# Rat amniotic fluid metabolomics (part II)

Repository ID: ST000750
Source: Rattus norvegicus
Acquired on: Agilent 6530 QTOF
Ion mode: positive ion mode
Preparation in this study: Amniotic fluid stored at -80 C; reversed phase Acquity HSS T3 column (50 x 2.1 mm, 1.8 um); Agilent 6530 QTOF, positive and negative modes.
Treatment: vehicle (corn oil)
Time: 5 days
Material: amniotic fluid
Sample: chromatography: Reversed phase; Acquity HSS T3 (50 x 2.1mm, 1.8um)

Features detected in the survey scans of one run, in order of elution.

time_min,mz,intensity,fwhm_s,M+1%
6.29,142.020,2.4e3,4,-
6.30,203.138,2.3e3,6,-
6.30,85.043,2.1e3,9,-
6.31,203.140,2.8e3,5,-
6.31,114.128,2.3e3,5,-
6.32,160.133,8.8e3,5,11
6.36,385.127,3.8e3,6,-
6.37,171.100,2.4e3,7,-
6.38,72.082,2.0e3,88,-
6.46,233.093,3.5e3,7,19
6.48,170.990,2.0e3,38,-
6.49,185.126,2.2e3,5,-
6.52,85.043,2.3e3,16,-
6.59,184.997,2.5e3,4,-
6.59,517.768,2.1e3,4,49
6.60,182.566,3.3e3,7,-
6.61,369.133,4.4e3,8,24
6.61,329.139,3.5e3,7,-
6.61,128.070,1.9e3,13,-
6.62,139.112,8.8e3,4,13
6.62,259.086,5.0e3,4,15
6.62,127.558,4.4e3,5,-
6.62,59.050,2.9e3,4,-
6.63,118.553,2.3e3,5,-
6.64,155.039,3.0e3,3,-
6.67,263.126,2.0e3,4,-
6.71,185.000,2.3e3,6,-
6.71,85.043,2.2e3,10,-
6.72,183.065,3.0e3,4,-
6.77,143.996,3.5e3,5,-
6.81,143.999,3.6e3,56,-
6.81,196.097,2.7e3,7,-
6.81,143.034,2.2e3,9,-
6.81,196.093,2.2e3,6,-
6.87,255.128,6.1e3,5,20
6.92,151.037,2.1e3,19,-
6.92,144.986,1.9e3,64,-
6.93,158.999,3.3e3,89,-
6.94,207.100,2.6e3,8,-
6.94,197.114,1.9e3,4,-
6.97,215.132,2.3e3,5,-
6.99,116.030,2.2e3,118,-
7.03,260.187,4.0e3,4,-
7.04,349.184,5.8e3,5,18
7.07,297.139,3.8e3,4,-
7.07,170.991,1.9e3,10,-
7.08,299.154,4.0e3,4,22
7.13,136.043,1.9e3,12,-
7.15,174.113,5.3e3,6,19
7.15,128.104,2.3e3,6,-
7.16,196.095,7.4e3,6,-
7.16,127.987,2.5e3,134,-
7.21,194.118,4.6e3,171,-
7.23,263.125,2.2e3,5,-
7.28,215.126,5.1e3,6,-
7.28,170.989,1.9e3,19,-
7.29,116.032,1.9e3,5,-
7.31,242.175,2.6e3,4,-
7.33,144.986,1.9e3,48,-
7.36,565.776,2.6e3,17,-
7.36,136.039,2.1e3,17,-
7.38,459.128,2.1e3,6,29
7.41,329.140,8.4e3,6,23
7.41,426.124,4.0e3,6,31
7.41,311.129,3.9e3,6,21
7.41,203.078,3.6e3,6,41
7.41,283.134,1.0e4,6,23
7.42,182.566,8.6e3,6,-
7.42,203.080,4.1e3,6,-
7.42,184.997,2.5e3,31,-
7.44,215.125,2.2e3,8,-
7.49,151.036,2.4e3,38,-
7.49,143.033,2.2e3,44,-
7.52,159.000,3.7e3,6,-
7.53,170.990,2.1e3,9,-
7.56,143.032,2.1e3,5,-
7.61,85.042,2.3e3,12,-
7.63,377.146,2.6e3,4,26
7.65,147.058,6.2e3,5,18
7.66,184.995,2.6e3,15,-
7.69,166.085,2.6e3,9,-
7.70,208.098,4.9e3,6,22
7.70,362.242,4.9e3,9,22
7.70,123.526,2.1e3,5,-
7.70,144.985,2.0e3,19,-
7.71,230.079,5.2e3,5,17
7.74,168.042,1.1e4,5,13
7.76,227.093,2.0e3,5,-
7.77,184.996,3.1e3,20,-
7.89,211.141,1.9e3,6,20
7.90,128.107,2.0e3,4,-
7.91,151.039,2.0e3,7,-
7.92,239.091,3.7e3,3,-
7.93,144.000,3.7e3,8,-
7.94,143.998,4.0e3,48,-
7.95,393.210,6.1e3,4,23
7.95,85.044,2.5e3,2,-
7.96,115.959,2.0e3,197,-
7.96,170.991,1.9e3,24,-
8.03,186.994,1.9e3,16,-
8.11,211.144,8.0e3,5,14
8.11,184.999,2.6e3,8,-
8.12,184.995,2.6e3,18,-
8.14,282.011,2.5e3,7,21
8.14,143.033,2.4e3,53,-
8.17,275.080,4.1e3,4,-
8.18,209.128,3.6e3,5,21
8.21,142.051,2.7e3,6,-
8.22,225.111,4.1e3,5,-
8.22,226.109,3.0e3,4,-
8.22,226.106,3.0e3,7,-
8.23,204.124,3.0e3,6,-
8.27,97.971,3.0e3,200,-
8.30,219.100,1.0e4,5,17
8.30,151.037,2.1e3,33,-
8.32,149.004,2.2e3,171,-
8.33,144.985,2.1e3,21,-
8.34,383.183,2.5e3,4,48
8.35,383.433,2.6e3,4,-
8.36,746.388,2.8e3,5,84
8.37,184.993,3.1e3,13,-
8.37,85.043,2.6e3,28,-
8.39,176.071,2.8e3,6,-
8.43,184.998,2.6e3,5,-
8.47,412.210,5.2e3,7,-
8.47,434.190,3.3e3,4,-
8.47,466.217,3.2e3,6,-
8.47,177.069,2.1e3,5,-
8.48,558.167,2.2e3,8,72
8.50,169.576,4.8e3,9,-
8.50,429.091,4.6e3,7,27
8.50,467.152,3.7e3,7,30
8.50,212.586,3.7e3,8,-
8.51,347.151,4.7e3,6,25
8.51,214.069,4.0e3,4,22
8.51,778.240,2.9e3,7,-
8.51,775.230,2.7e3,6,-
8.51,160.571,2.5e3,8,-
8.52,737.255,6.9e3,6,49
8.52,301.144,6.0e3,6,23
8.52,297.150,5.3e3,5,28
8.52,473.114,5.0e3,7,-
8.52,904.309,4.9e3,4,115
8.52,335.123,4.5e3,5,44
8.52,204.560,4.4e3,8,-
8.52,747.213,4.2e3,5,53
8.52,385.105,3.4e3,4,-
8.52,237.127,3.3e3,5,25
8.52,732.243,3.2e3,7,-
8.52,235.084,2.4e3,7,-
8.52,746.204,2.3e3,7,-
8.52,368.120,2.2e3,5,36
8.52,885.335,1.1e4,4,103
8.52,299.165,9.1e3,6,23
8.52,741.243,6.9e3,5,81
8.52,304.124,5.8e3,6,50
8.52,221.131,3.6e3,6,-
8.52,777.241,3.5e3,6,-
8.52,447.076,2.7e3,7,32
8.52,483.121,2.6e3,8,36
8.52,720.254,2.6e3,4,45
8.52,723.254,2.5e3,4,84
8.52,417.116,2.1e3,7,36
8.52,675.276,2.1e3,4,-
8.52,896.325,2.0e3,4,89
8.52,704.274,1.9e3,4,-
8.52,731.735,1.9e3,6,-
8.52,415.124,1.9e3,8,-
8.53,773.233,5.5e3,6,48
8.53,214.071,3.6e3,6,-
8.53,162.053,3.4e3,8,26
8.53,409.126,2.7e3,8,-
8.53,361.166,2.0e3,7,-
8.54,427.092,1.1e4,7,26
8.54,731.239,8.0e3,6,-
8.54,190.089,6.0e3,8,-
8.54,335.627,2.2e3,3,-
8.55,203.580,5.4e3,8,-
8.55,183.568,3.2e3,9,-
8.55,485.122,2.4e3,7,-
8.55,184.562,2.3e3,7,-
8.56,191.570,5.3e3,8,-
8.56,219.100,2.8e3,6,-
8.57,211.096,6.4e3,7,-
8.57,181.085,3.1e3,10,-
8.61,148.077,2.1e3,5,-
8.62,126.984,9.4e3,6,-
8.67,116.070,2.2e3,65,-
8.70,184.996,3.0e3,11,-
8.72,238.107,3.3e3,6,-
8.72,260.089,2.3e3,5,-
8.73,138.531,1.9e3,5,-
8.76,437.235,4.9e3,4,25
8.82,594.045,5.0e3,14,-
8.82,594.295,4.1e3,13,-
8.85,593.795,4.3e3,12,27
8.85,143.998,3.9e3,20,-
8.87,239.135,2.3e3,12,-
8.87,170.993,2.0e3,7,-
8.88,594.545,2.4e3,14,-
